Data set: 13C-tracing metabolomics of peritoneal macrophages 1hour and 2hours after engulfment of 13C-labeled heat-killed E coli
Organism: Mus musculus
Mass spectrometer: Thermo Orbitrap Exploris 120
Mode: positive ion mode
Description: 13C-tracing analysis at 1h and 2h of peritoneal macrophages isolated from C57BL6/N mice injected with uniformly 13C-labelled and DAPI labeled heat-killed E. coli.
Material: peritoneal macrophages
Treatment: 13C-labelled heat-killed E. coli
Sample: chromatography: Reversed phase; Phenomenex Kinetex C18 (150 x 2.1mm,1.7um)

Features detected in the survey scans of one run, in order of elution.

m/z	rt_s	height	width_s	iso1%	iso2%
76.039	207	8.5e4	5	-	-
229.120	207	8.3e4	1	-	-
165.077	207	8.2e4	4	-	-
183.160	207	6.7e4	2	-	-
169.108	207	6.7e4	2	-	-
207.160	207	6.6e4	2	-	-
209.103	207	6.4e4	2	-	-
147.067	207	6.2e4	7	-	-
208.119	207	6.1e4	4	-	-
193.108	207	5.8e4	6	-	-
214.109	207	5.3e4	2	-	-
168.113	207	5.3e4	5	-	-
205.145	207	5.0e4	4	-	-
166.117	207	4.9e4	16	-	-
274.177	207	4.8e4	9	-	-
764.523	207	1.4e5	12	-	-
112.520	208	9.1e4	4	-	-
142.134	209	1.2e5	5	-	-
786.505	209	4.9e4	12	-	-
765.526	210	6.7e4	12	-	-
568.479	210	5.5e4	3	-	-
101.108	210	1.4e5	8	-	-
140.082	211	5.1e5	4	-	-
125.090	211	2.2e5	4	-	-
112.520	211	1.2e5	4	-	-
114.074	211	7.5e4	8	-	-
123.092	211	7.0e4	14	-	-
206.104	211	5.1e4	16	-	-
576.466	212	8.9e4	6	40	-
406.338	212	4.8e4	14	-	-
553.390	212	3.8e5	8	32	-
531.408	212	1.3e5	6	36	-
112.520	213	8.9e4	1	-	-
485.382	213	5.7e4	2	-	-
214.108	213	5.0e4	5	-	-
441.355	213	6.5e4	2	-	-
227.104	214	5.3e4	9	-	-
218.104	214	4.8e4	10	-	-
156.150	214	5.9e4	2	-	-
114.103	214	2.1e5	4	-	-
